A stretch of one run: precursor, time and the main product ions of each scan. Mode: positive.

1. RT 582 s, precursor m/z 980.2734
mass | int
147.0659 | 182
207.0325 | 246
221.0848 | 1118
225.0433 | 173
281.0518 | 1998
295.1031 | 558
299.0624 | 720
341.0179 | 1142
355.0697 | 2688
359.0287 | 341
369.1212 | 385
415.0367 | 823
429.0883 | 3806
503.1067 | 3467
725.1601 | 186
963.2458 | 837
977.1147 | 298
980.2711 | 10000

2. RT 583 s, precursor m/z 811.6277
mass | int
184.0727 | 344
631.6168 | 879
729.6249 | 3762
752.5144 | 782
793.6672 | 880
811.6168 | 10000

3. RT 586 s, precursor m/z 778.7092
mass | int
479.4077 | 7962
481.4250 | 6667
493.4262 | 2807
505.4242 | 5695
507.4395 | 10000
519.4395 | 6229
521.4554 | 2888
523.4706 | 1204
533.4567 | 4463
535.4731 | 3891
547.4706 | 2989
549.4887 | 1033
561.4868 | 5420
575.4998 | 5830
589.5209 | 1896
603.5349 | 3708
743.6243 | 2635
761.6637 | 1143

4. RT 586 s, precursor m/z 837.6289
mass | int
337.2742 | 86
517.4193 | 446
519.4448 | 1451
519.4679 | 89
521.4645 | 729
521.4965 | 107
545.4510 | 1154
547.4605 | 212
547.4861 | 404
571.4658 | 665
573.4880 | 781
573.5171 | 75
599.5002 | 173
599.5233 | 115
601.5442 | 115
652.5375 | 258
652.5621 | 120
837.6369 | 10000

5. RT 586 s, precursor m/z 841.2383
mass | int
223.0658 | 848
281.0488 | 1024
311.2345 | 713
341.0180 | 1071
355.0697 | 3991
371.1012 | 2182
429.0880 | 1838
445.1211 | 1680
495.4409 | 3500
541.4195 | 1195
543.4441 | 2467
567.4445 | 2836
569.4606 | 817
573.5010 | 1734
575.5051 | 10000
823.6719 | 746
823.6983 | 1398
841.2314 | 1029

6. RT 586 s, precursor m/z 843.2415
mass | int
261.2200 | 420
545.4544 | 6947
547.4707 | 4788
571.4705 | 10000
572.4767 | 409
573.4870 | 1847
597.4861 | 623
599.5018 | 3492
807.6858 | 515
825.6929 | 3508

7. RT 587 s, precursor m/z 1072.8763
mass | int
264.2685 | 416
610.5836 | 507
612.6069 | 579
628.5997 | 2111
630.6177 | 584
646.6200 | 471
1054.8983 | 10000

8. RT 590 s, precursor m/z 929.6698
mass | int
847.6768 | 10000
929.6788 | 3362

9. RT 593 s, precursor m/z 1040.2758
mass | int
221.0829 | 329
281.0529 | 352
341.0270 | 490
355.0691 | 1517
429.0868 | 369
503.0972 | 320
503.1153 | 416
586.5906 | 250
604.6001 | 414
621.5798 | 558
859.8254 | 605
1004.8794 | 3469
1021.8710 | 1670
1021.9113 | 523
1022.8455 | 275
1022.8917 | 1360
1022.9137 | 531
1040.2728 | 10000

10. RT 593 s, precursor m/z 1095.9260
mass | int
195.0351 | 2666
373.2744 | 516
409.2909 | 508
427.3050 | 1630
616.5991 | 908
634.6111 | 3054
652.6104 | 1180
652.6459 | 491
797.6635 | 503
900.7209 | 486
901.6731 | 640
901.7184 | 1936
1035.6477 | 521
1060.9062 | 10000
1078.9198 | 9980

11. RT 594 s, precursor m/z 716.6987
mass | int
59.0634 | 1327
338.3428 | 186
385.0301 | 264
575.5058 | 323
601.5197 | 1278
627.2914 | 168
699.5823 | 356
699.7018 | 445
714.4351 | 180
716.7007 | 10000

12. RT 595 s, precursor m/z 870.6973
mass | int
570.4583 | 1325
571.4654 | 3241
572.4734 | 3614
573.4814 | 8306
574.4900 | 4209
575.4935 | 5279
576.5034 | 1903
577.5060 | 2351
596.4722 | 1394
597.4781 | 3162
598.4901 | 3440
599.4944 | 5803
600.5055 | 811
601.5128 | 2058
602.5204 | 1231
603.5243 | 1200
835.7057 | 975
853.7186 | 10000

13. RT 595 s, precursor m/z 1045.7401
mass | int
116.9666 | 614
195.0363 | 10000
799.6538 | 416
874.7373 | 544

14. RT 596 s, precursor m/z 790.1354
mass | int
125.0012 | 1570
184.0736 | 10000
605.5353 | 3456
772.7292 | 1951

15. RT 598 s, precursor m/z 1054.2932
mass | int
207.0321 | 267
221.0845 | 1412
239.0947 | 231
281.0511 | 2059
295.1029 | 740
299.0621 | 723
341.0177 | 924
355.0697 | 4580
359.0295 | 263
369.1217 | 554
415.0361 | 880
429.0880 | 3352
489.0549 | 249
503.1065 | 3135
577.1256 | 1064
1037.2656 | 1415
1050.9088 | 273
1054.2905 | 10000

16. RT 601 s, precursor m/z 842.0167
mass | int
184.0725 | 1909
313.2677 | 1494
509.4594 | 6668
521.4449 | 3214
533.4764 | 2599
535.4744 | 10000
547.4693 | 5598
547.4961 | 1317
549.4838 | 6927
561.4860 | 6334
575.4935 | 675
589.5020 | 2050
768.6763 | 1561
824.7357 | 9868
824.7676 | 3233

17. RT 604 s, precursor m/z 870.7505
mass | int
261.2214 | 884
263.2369 | 1010
311.2577 | 487
337.2733 | 717
571.4688 | 4189
573.4835 | 10000
575.4988 | 5195
597.4846 | 4089
599.4988 | 8467
601.5140 | 2136
835.7141 | 1566
853.7227 | 8149
867.9550 | 650
870.7479 | 6470

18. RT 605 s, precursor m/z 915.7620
mass | int
59.0634 | 1380
263.2373 | 1219
281.0518 | 917
337.2700 | 1139
355.0670 | 1955
371.0950 | 1255
446.1302 | 1093
573.4761 | 1399
597.4814 | 3541
599.4969 | 10000
601.5124 | 4890
602.5340 | 989
603.5272 | 1451
604.5364 | 3284
635.4022 | 1626
861.7283 | 1164
879.7394 | 5335
898.7413 | 1640

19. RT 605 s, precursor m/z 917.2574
mass | int
223.0648 | 776
281.0510 | 968
355.0662 | 2807
356.0715 | 1493
357.0627 | 1965
371.1011 | 1558
373.0974 | 870
429.0833 | 1316
430.0982 | 1030
445.1228 | 1024
575.4966 | 1593
601.5175 | 10000
603.5310 | 5208
605.5451 | 796
617.5128 | 3587
619.5305 | 1912
899.7725 | 1525
917.2597 | 4373

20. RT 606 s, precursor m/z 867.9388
mass | int
208.0007 | 998
253.2123 | 1101
549.4925 | 3243
552.5123 | 4878
563.7918 | 4929
579.5193 | 4996
580.5356 | 10000
594.5208 | 5059
799.6832 | 3913
850.7398 | 4037
850.7634 | 4037

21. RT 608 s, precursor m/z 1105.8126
mass | int
184.0733 | 3348
195.0376 | 4136
253.0911 | 9082
264.2754 | 2063
632.6664 | 1596
739.4756 | 1150
821.7390 | 1314
825.7175 | 3039
849.6987 | 1233
876.6996 | 1252
901.7227 | 5926
911.7661 | 2554
1070.9170 | 6229
1087.9327 | 8139
1087.9773 | 10000
1088.9418 | 4188
1088.9839 | 698
1105.8007 | 2814

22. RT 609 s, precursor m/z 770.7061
mass | int
211.2061 | 311
467.3996 | 189
468.4106 | 253
495.4352 | 1204
496.4432 | 3550
497.4441 | 2844
523.4694 | 1037
523.5552 | 178
524.4719 | 2181
524.4904 | 707
525.4799 | 3047
551.5026 | 473
552.5101 | 1735
553.5059 | 847
553.5297 | 412
581.5366 | 188
629.5381 | 195
770.7122 | 10000

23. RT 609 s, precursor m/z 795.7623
mass | int
495.4395 | 1586
496.4430 | 2520
521.4551 | 6089
522.4583 | 10000
523.4705 | 3767
524.4736 | 6709
549.4865 | 4565
550.4901 | 8867
551.5026 | 508
552.5065 | 1154
577.5180 | 985
578.5218 | 2854

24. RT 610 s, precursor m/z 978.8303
mass | int
83.0882 | 306
100.1124 | 384
174.0808 | 221
300.2017 | 194
549.4755 | 197
576.5034 | 403
599.5068 | 411
610.4492 | 898
637.4933 | 424
638.4875 | 1767
820.7385 | 1122
943.8491 | 1031
961.8214 | 347
978.8172 | 10000

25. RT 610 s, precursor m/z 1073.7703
mass | int
116.9679 | 456
195.0361 | 10000
1073.7671 | 7461

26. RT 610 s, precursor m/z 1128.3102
mass | int
207.0324 | 157
221.0845 | 876
281.0514 | 1028
295.1035 | 534
299.0619 | 338
341.0187 | 591
355.0702 | 2744
359.0277 | 168
369.1220 | 379
415.0367 | 397
429.0884 | 3088
503.1067 | 1353
577.1251 | 435
651.1421 | 263
1095.2487 | 170
1111.2860 | 1111
1124.6670 | 231
1128.3086 | 10000

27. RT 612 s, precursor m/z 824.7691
mass | int
522.4553 | 568
523.4655 | 1433
524.4657 | 2891
525.4738 | 4028
526.4793 | 3557
527.4822 | 1695
548.4740 | 2655
549.4740 | 6092
550.4816 | 10000
551.4874 | 9470
552.4954 | 6616
553.4955 | 4337
576.5038 | 1085
577.5063 | 3936
578.5115 | 6465
579.5141 | 4050
807.7170 | 457

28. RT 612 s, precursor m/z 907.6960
mass | int
825.6898 | 10000
907.6978 | 3550

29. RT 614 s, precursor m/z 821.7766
mass | int
521.4518 | 853
522.4572 | 1487
523.4695 | 3084
524.4738 | 5369
547.4706 | 5200
548.4735 | 10000
549.4861 | 3050
550.4896 | 5795
552.5052 | 624
575.5015 | 3232
576.5051 | 7793
577.5161 | 428
578.5200 | 1142
804.7148 | 548

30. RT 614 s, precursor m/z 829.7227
mass | int
313.2724 | 120
499.4529 | 141
517.4758 | 111
522.4704 | 111
524.4753 | 294
527.4733 | 201
547.4497 | 159
547.4778 | 533
548.4721 | 522
549.4861 | 658
550.4911 | 522
551.4965 | 114
573.4868 | 1296
575.5100 | 1027
576.5011 | 462
601.5176 | 370
811.7168 | 497
829.7223 | 10000

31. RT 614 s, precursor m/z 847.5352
mass | int
263.2382 | 470
547.4716 | 3352
548.4756 | 2553
549.4877 | 8314
550.4911 | 6544
551.5034 | 452
573.4872 | 9207
574.4913 | 7680
575.5024 | 10000
576.5060 | 8121
577.5177 | 437
601.5179 | 2048
602.5222 | 2022
829.7258 | 768
830.7276 | 1709

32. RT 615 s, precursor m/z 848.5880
mass | int
547.4697 | 1359
548.4737 | 3292
549.4819 | 5384
550.4891 | 8802
551.4921 | 4962
552.5048 | 522
573.4854 | 3550
574.4907 | 10000
575.4958 | 9893
576.5046 | 9968
577.5087 | 6794
578.5197 | 514
601.5133 | 539
602.5200 | 2017
603.5225 | 1502
830.7308 | 896
831.7277 | 1831

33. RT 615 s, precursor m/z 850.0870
mass | int
548.4732 | 1315
549.4796 | 2936
550.4862 | 5255
551.4932 | 6126
552.4965 | 4762
553.5110 | 444
573.4855 | 747
574.4882 | 3787
575.4938 | 8177
576.4999 | 10000
577.5092 | 7741
578.5109 | 6753
602.5196 | 777
603.5235 | 1433
604.5278 | 1510
814.7223 | 440
832.7329 | 2597

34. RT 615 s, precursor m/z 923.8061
mass | int
269.2271 | 521
287.2375 | 716
337.2737 | 737
339.2899 | 945
575.5032 | 1526
576.5058 | 2555
600.5069 | 855
601.5180 | 5984
602.5208 | 10000
603.5344 | 1866
604.5366 | 3643
623.5046 | 2177
624.5040 | 5064
625.5172 | 2299
626.5194 | 4510
649.5184 | 874
650.5195 | 2235
906.7595 | 7784

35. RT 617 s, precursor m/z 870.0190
mass | int
219.2217 | 809
535.4684 | 2951
535.4894 | 1371
537.4777 | 2535
537.4958 | 898
537.5248 | 1268
547.4667 | 959
549.4860 | 6299
561.4815 | 5559
561.5023 | 1619
563.5018 | 9300
575.4957 | 10000
575.5300 | 1312
589.5151 | 996
599.5271 | 1338
684.5915 | 1430
852.7142 | 798

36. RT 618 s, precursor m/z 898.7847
mass | int
245.2265 | 475
261.2211 | 493
263.2367 | 1227
265.2523 | 577
337.2732 | 829
339.2889 | 876
599.4977 | 10000
601.5125 | 8398
602.5488 | 458
602.9143 | 640
603.1216 | 823
603.3150 | 463
603.5261 | 2568
863.7418 | 1577
881.7499 | 9390
895.8931 | 786
898.7762 | 5986

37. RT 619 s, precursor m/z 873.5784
mass | int
263.2366 | 410
573.4847 | 3242
574.4903 | 3491
575.5013 | 10000
576.5050 | 9879
577.5178 | 1975
578.5203 | 1910
599.5013 | 6162
600.5047 | 7355
601.5155 | 1960
602.5189 | 2362
838.7319 | 508
855.7383 | 1133
856.7418 | 4332

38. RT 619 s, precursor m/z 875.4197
mass | int
263.2359 | 415
573.4827 | 1011
574.4886 | 2966
575.4957 | 7164
576.5046 | 9133
577.5096 | 10000
578.5139 | 3245
579.5228 | 1888
599.4972 | 1435
600.5052 | 5881
601.5090 | 8245
602.5160 | 2422
603.5224 | 2318
839.7298 | 557
857.7476 | 4962
858.7558 | 738

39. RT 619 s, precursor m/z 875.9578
mass | int
59.0636 | 569
573.4831 | 496
574.4904 | 1928
575.4954 | 4788
576.5037 | 8168
577.5099 | 10000
578.5146 | 9127
579.5218 | 2210
580.5276 | 1639
599.5034 | 506
600.5045 | 3203
601.5092 | 7032
602.5139 | 8046
603.5256 | 2008
604.5292 | 1840
690.6445 | 497
840.7379 | 839
858.7513 | 7673

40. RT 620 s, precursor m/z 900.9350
mass | int
263.2373 | 547
264.2408 | 418
599.5016 | 3530
600.5045 | 8386
601.5096 | 9848
602.5196 | 9591
603.5233 | 10000
604.5371 | 1849
605.5389 | 2062
865.7521 | 1177
882.7582 | 444
883.7616 | 9366
897.8894 | 708

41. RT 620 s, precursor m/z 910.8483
mass | int
281.2264 | 597
299.2374 | 929
339.2914 | 923
563.4986 | 617
575.5034 | 723
577.5152 | 10000
589.5202 | 3817
591.5342 | 1188
601.5192 | 1743
611.5005 | 5557
613.5181 | 1461
623.4995 | 599
625.5182 | 884
637.5147 | 5977
651.5308 | 596
828.7057 | 2702
893.7538 | 4959
904.7469 | 2239

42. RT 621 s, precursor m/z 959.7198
mass | int
630.6184 | 406
631.6202 | 582
801.6937 | 479
877.7221 | 10000
959.7170 | 3420

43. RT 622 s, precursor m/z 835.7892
mass | int
523.4659 | 978
535.4683 | 1107
536.4741 | 1885
537.4848 | 3338
538.4880 | 5727
548.4731 | 843
549.4819 | 2108
550.4882 | 1738
551.4968 | 1488
561.4850 | 4671
562.4886 | 10000
563.5012 | 1385
564.5049 | 2831
575.5001 | 3285
576.5038 | 7219
577.5145 | 3342
578.5190 | 4782
590.5200 | 861

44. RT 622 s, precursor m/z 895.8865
mass | int
251.2310 | 868
339.2815 | 560
573.4892 | 1603
575.4991 | 1022
577.5096 | 570
587.4999 | 9526
589.5121 | 10000
598.4755 | 804
599.5063 | 3844
601.5131 | 9675
603.5229 | 1196
613.5074 | 709
615.5302 | 2008
827.7080 | 4165
851.7463 | 995
860.6770 | 536
860.7010 | 643
869.7980 | 538

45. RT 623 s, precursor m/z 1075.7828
mass | int
116.9689 | 595
195.0357 | 10000
244.9608 | 556
848.7426 | 556
853.7335 | 709
879.7390 | 540
880.7397 | 1852
881.7379 | 2639
881.7684 | 1171
1057.8894 | 423
1058.8972 | 677
1075.7753 | 9966

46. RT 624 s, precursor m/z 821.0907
mass | int
521.4487 | 3478
523.4535 | 415
523.4783 | 4598
547.4675 | 6842
549.4865 | 10000
575.5035 | 7109
577.5146 | 872
803.6724 | 772

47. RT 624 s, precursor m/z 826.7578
mass | int
524.4769 | 276
525.4761 | 474
526.4773 | 453
527.4827 | 180
549.4844 | 472
550.4905 | 831
551.4911 | 2189
552.4957 | 3218
553.5006 | 2347
554.5117 | 778
555.5168 | 743
578.5092 | 300
579.5243 | 429
580.5244 | 699
581.5374 | 622
826.7595 | 10000

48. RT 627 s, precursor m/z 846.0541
mass | int
184.0677 | 2834
184.0728 | 5667
573.5057 | 10000
577.5433 | 2509
660.6287 | 2683

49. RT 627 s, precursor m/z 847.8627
mass | int
548.4836 | 442
549.4771 | 1136
549.4958 | 1934
550.4911 | 774
551.5024 | 4736
558.1040 | 446
573.4749 | 1516
574.4910 | 2002
575.5078 | 10000
576.4821 | 905
576.5128 | 1528
577.5131 | 2460
603.5354 | 521
662.6029 | 1577
662.6285 | 468
831.7242 | 612

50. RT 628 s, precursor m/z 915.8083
mass | int
59.0640 | 2783
610.8699 | 888
611.8759 | 1113
612.8804 | 786
613.8882 | 272
912.8609 | 204
915.8056 | 10000

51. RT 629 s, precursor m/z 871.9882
mass | int
184.0703 | 10000
574.4999 | 4156
575.4830 | 2080
597.4912 | 8481
686.6020 | 3409

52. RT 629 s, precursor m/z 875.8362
mass | int
263.2373 | 775
265.2531 | 446
573.4855 | 594
574.4896 | 1036
575.5001 | 7749
576.5028 | 9624
577.5150 | 6855
578.5178 | 8472
601.5156 | 7729
602.5188 | 10000
603.5340 | 1768
604.5341 | 3601
840.7452 | 744
858.7579 | 4165
872.9667 | 715

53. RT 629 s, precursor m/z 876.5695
mass | int
574.4891 | 452
575.5004 | 4555
576.5040 | 10000
577.5121 | 7849
578.5200 | 8229
579.5241 | 3554
601.5159 | 3589
602.5195 | 9555
603.5242 | 5092
604.5327 | 1561
605.5386 | 730
858.7554 | 956
859.7600 | 1148

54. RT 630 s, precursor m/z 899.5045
mass | int
578.5205 | 905
599.4974 | 1819
599.5214 | 592
601.5145 | 10000
602.5110 | 3108
602.5436 | 461
603.5050 | 693
603.5353 | 4255
603.5643 | 462
880.7367 | 2883
881.7408 | 1302
883.7617 | 1091

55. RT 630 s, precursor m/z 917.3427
mass | int
611.8766 | 829
612.8829 | 8560
613.8898 | 4937
614.8899 | 527
917.3400 | 10000

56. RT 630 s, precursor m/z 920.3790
mass | int
612.8842 | 439
613.8886 | 3509
614.8927 | 8865
615.8953 | 10000
616.9008 | 482

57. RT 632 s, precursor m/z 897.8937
mass | int
265.2530 | 433
573.4818 | 728
575.5042 | 2154
587.4809 | 460
589.5164 | 10000
591.5330 | 4903
599.4938 | 465
601.5106 | 3693
601.5392 | 1397
603.5328 | 7531
615.5335 | 1246
615.5590 | 754
617.5422 | 1483
871.7728 | 897
880.7384 | 1240

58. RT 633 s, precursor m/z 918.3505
mass | int
612.8806 | 1008
613.8895 | 9219
614.8918 | 923
918.3464 | 10000

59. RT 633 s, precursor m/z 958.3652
mass | int
59.0635 | 823
100.1156 | 103
319.2644 | 202
320.2643 | 114
565.5203 | 140
603.5210 | 109
604.5311 | 326
615.4753 | 110
657.5417 | 227
658.5338 | 302
940.8134 | 2025
958.3626 | 10000

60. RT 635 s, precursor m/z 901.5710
mass | int
575.5042 | 512
577.5167 | 1692
578.5219 | 1077
599.5027 | 2058
600.5046 | 2026
601.5174 | 10000
602.5212 | 8800
603.5341 | 7848
604.5361 | 6327
605.5492 | 941
606.5499 | 569
627.5315 | 610
628.5345 | 767
883.7706 | 1039
884.7700 | 2445

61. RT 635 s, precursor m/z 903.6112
mass | int
577.5118 | 547
601.5082 | 1676
602.5216 | 2812
603.5297 | 8034
604.5356 | 10000
605.5387 | 2377
606.5447 | 1957
886.7883 | 1291

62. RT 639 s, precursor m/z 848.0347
mass | int
305.7607 | 1619
548.4774 | 6509
549.4824 | 5066
549.5320 | 2715
550.4907 | 2174
550.5125 | 3440
551.4989 | 1088
562.5323 | 1831
573.4870 | 4253
574.4855 | 2220
574.5135 | 1110
575.5027 | 10000
576.4968 | 8342
602.5178 | 5684
661.5904 | 596
662.6027 | 5563
662.6415 | 8546
830.7084 | 1335

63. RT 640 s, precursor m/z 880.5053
mass | int
575.5021 | 633
576.5059 | 713
577.5142 | 2641
578.5203 | 5702
579.5226 | 10000
580.5269 | 7522
581.5347 | 1737
582.5438 | 666
603.5312 | 1208
604.5347 | 2712
605.5377 | 5861
606.5417 | 5446
607.5504 | 820
862.7862 | 462

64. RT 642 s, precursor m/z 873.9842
mass | int
184.0727 | 2191
573.4773 | 1128
573.4957 | 2820
574.4856 | 5501
575.4973 | 1906
575.5190 | 1130
576.5073 | 10000
578.5151 | 906
599.4975 | 3296
600.4907 | 4009
601.5125 | 2542
602.5201 | 7335
603.5388 | 926
688.6171 | 4522
688.6598 | 989
838.7285 | 1092
856.7562 | 7957
856.8502 | 1103

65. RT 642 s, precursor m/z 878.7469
mass | int
575.5013 | 1198
576.5038 | 3451
577.5117 | 6245
578.5192 | 9848
579.5234 | 10000
580.5337 | 2454
581.5369 | 2365
603.5305 | 2392
604.5347 | 8051
605.5384 | 8650
606.5516 | 424
607.5513 | 433
861.7700 | 679

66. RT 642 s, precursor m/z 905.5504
mass | int
601.5160 | 567
602.5193 | 2208
603.5266 | 4565
604.5347 | 8159
605.5389 | 10000
606.5469 | 3728
607.5541 | 2256
608.5590 | 436
887.7870 | 626

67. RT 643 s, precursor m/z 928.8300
mass | int
263.2361 | 417
601.5145 | 8589
603.5305 | 4292
627.5309 | 834
629.5452 | 10000
631.5610 | 7983
893.7881 | 603
911.8005 | 4111
925.8379 | 423
928.8235 | 9932

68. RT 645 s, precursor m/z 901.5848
mass | int
600.5052 | 439
601.5150 | 10000
602.5179 | 6127
603.5297 | 6582
604.5405 | 3919
605.5212 | 494
605.5447 | 1181
883.7725 | 895
884.7609 | 448
884.7842 | 522
899.8694 | 516

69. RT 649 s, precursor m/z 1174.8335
mass | int
355.0712 | 2280
371.0946 | 1626
429.0799 | 1112
445.1253 | 1236
480.3030 | 1155
538.3664 | 1211
573.4903 | 1484
575.4961 | 1042
575.5126 | 1429
601.5176 | 1364
730.5619 | 1477
730.5943 | 1319
788.6239 | 1508
875.7021 | 1473
877.7281 | 2601
879.7195 | 1911
1158.0510 | 996
1174.8231 | 10000

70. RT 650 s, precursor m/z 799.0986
mass | int
217.0176 | 5869
411.0457 | 10000
605.0764 | 3210
725.7036 | 643
799.1008 | 1027

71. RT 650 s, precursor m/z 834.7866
mass | int
535.5073 | 2080
537.5197 | 10000
561.5205 | 7334
563.5381 | 2036
575.5051 | 2659
817.7495 | 913
834.7858 | 6968

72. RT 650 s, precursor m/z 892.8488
mass | int
551.5001 | 1989
576.5013 | 1925
577.5137 | 6485
578.5189 | 1770
579.5274 | 4323
590.5213 | 1869
591.5262 | 4385
592.5361 | 6699
593.5404 | 10000
594.5499 | 2533
595.5554 | 2775
603.5349 | 1081
604.5367 | 4119
605.5382 | 4716
607.5537 | 995
618.5549 | 2769
619.5576 | 5892
857.6985 | 1209

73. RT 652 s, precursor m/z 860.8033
mass | int
537.5239 | 1039
559.5049 | 497
561.5247 | 6313
563.5375 | 10000
565.5557 | 500
575.5055 | 1048
577.5226 | 841
587.5349 | 3669
589.5511 | 988
589.5724 | 951
601.5181 | 1578
603.5545 | 401
675.6271 | 676
843.7774 | 3772
860.7960 | 9893

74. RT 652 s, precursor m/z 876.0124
mass | int
265.2591 | 445
575.5001 | 5099
576.5067 | 10000
577.5155 | 3359
578.5187 | 7637
601.5177 | 3932
602.5192 | 6804
603.5259 | 680
604.5408 | 1974
690.6408 | 3892
858.7566 | 1373

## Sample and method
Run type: pooled QC
Method: positive ion mode
Project: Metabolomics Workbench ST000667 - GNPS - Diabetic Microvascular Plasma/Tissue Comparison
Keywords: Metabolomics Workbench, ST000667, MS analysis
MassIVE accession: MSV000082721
